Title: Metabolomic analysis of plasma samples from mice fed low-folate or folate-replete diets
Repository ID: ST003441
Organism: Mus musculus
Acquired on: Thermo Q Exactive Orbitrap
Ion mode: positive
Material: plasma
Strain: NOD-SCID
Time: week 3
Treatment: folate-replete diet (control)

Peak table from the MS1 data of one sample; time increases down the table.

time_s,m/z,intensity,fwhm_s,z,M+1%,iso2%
463,437.133,1.4e5,9,-,-,-
463,289.139,1.3e5,6,-,-,-
463,252.048,1.2e5,19,-,-,-
463,107.657,1.1e5,12,-,-,-
463,785.649,1.1e5,11,-,-,-
463,107.805,1.1e5,17,-,-,-
463,199.169,8.4e4,7,-,-,-
464,871.625,6.1e5,18,-,-,-
464,204.063,5.5e5,9,-,-,-
464,173.082,5.1e5,15,-,-,-
464,144.096,4.7e5,13,-,-,-
464,872.327,3.2e5,11,-,-,-
464,129.092,2.6e5,17,-,-,-
464,895.435,2.4e5,15,-,-,-
464,183.078,2.4e5,12,-,-,-
464,895.291,2.3e5,26,-,-,-
464,853.517,2.2e5,11,-,-,-
464,795.847,2.2e5,8,-,-,-
464,965.141,2.0e5,12,-,-,-
464,74.096,1.4e5,6,-,-,-
464,107.049,1.3e5,14,-,-,-
464,107.618,1.3e5,38,-,-,-
464,189.148,1.1e5,14,-,-,-
465,783.508,9.9e5,7,-,-,-
465,966.694,5.1e5,27,-,-,-
465,964.031,2.7e5,7,-,-,-
465,966.473,2.5e5,12,-,-,-
465,967.364,2.4e5,20,-,-,-
465,129.064,2.1e5,12,-,-,-
465,963.479,2.1e5,9,-,-,-
465,136.070,2.0e5,8,-,-,-
465,107.855,9.5e4,15,-,-,-
466,872.025,8.6e5,8,-,-,-
466,783.882,7.8e5,13,-,-,-
466,960.581,3.9e5,14,-,-,-
466,988.704,3.8e5,17,-,-,-
466,834.917,3.0e5,8,-,-,-
466,800.615,1.9e5,17,-,-,-
466,84.396,1.7e5,7,-,-,-
467,783.381,4.3e5,27,-,-,-
467,874.330,2.9e5,8,-,-,-
467,962.356,2.8e5,13,-,-,-
467,969.918,2.8e5,15,-,-,-
467,89.618,1.0e5,11,-,-,-
469,871.525,4.8e5,38,-,-,-
469,236.073,4.4e5,58,-,-,-
469,794.571,3.8e5,6,-,-,-
469,963.915,2.3e5,31,-,-,-
469,792.388,1.9e5,13,-,-,-
469,190.144,1.4e5,6,-,-,-
470,871.726,8.3e5,31,2,53,-
470,972.918,4.7e5,8,-,-,-
470,966.917,4.6e5,40,-,-,-
470,973.029,3.4e5,11,-,-,-
470,212.012,2.5e5,64,-,-,-
470,107.830,1.8e5,23,-,-,-
471,875.530,8.7e5,11,-,-,-
471,860.822,3.9e5,9,-,-,-
471,107.645,2.5e5,15,-,-,-
471,291.119,1.9e5,12,-,-,-
471,962.581,1.9e5,13,-,-,-
471,180.069,1.5e5,6,-,-,-
472,968.027,5.0e5,15,-,-,-
472,860.620,4.2e5,17,-,-,-
472,948.239,3.2e5,9,-,-,-
472,781.252,2.7e5,12,2,107,-
472,258.145,2.3e5,49,-,-,-
472,775.308,2.0e5,7,-,-,-
473,874.029,9.0e5,11,1,88,-
473,874.129,5.4e5,15,-,-,-
473,784.007,4.7e5,15,-,-,-
473,161.092,3.8e5,14,-,-,-
473,948.354,3.0e5,30,-,-,-
473,963.803,2.8e5,23,-,-,-
473,958.140,2.4e5,17,-,-,-
473,792.661,2.4e5,15,-,-,-
473,845.517,1.7e5,7,-,-,-
473,84.508,1.7e5,37,-,-,-
473,870.525,1.4e5,20,-,-,-
474,871.626,8.9e5,14,2,74,-
474,273.108,8.6e5,17,-,-,-
474,972.256,6.5e5,14,-,-,-
474,162.124,5.8e5,11,-,-,-
474,162.099,5.3e5,10,-,-,-
474,971.363,5.1e5,21,-,-,-
474,861.023,2.9e5,11,-,-,-
474,965.360,2.9e5,14,-,-,-
474,966.583,2.7e5,7,-,-,-
474,107.620,2.3e5,14,-,-,-
474,956.246,2.1e5,22,-,-,-
474,965.584,2.0e5,11,-,-,-
474,627.534,1.7e5,79,-,-,-
476,794.299,5.1e5,6,-,-,-
476,872.993,4.9e5,10,-,-,-
476,144.066,3.6e5,12,-,-,-
476,973.363,3.3e5,21,-,-,-
476,290.269,1.9e5,10,-,-,-
476,756.552,1.9e5,11,-,-,-
476,107.843,1.6e5,17,-,-,-
476,107.818,1.4e5,25,-,-,-
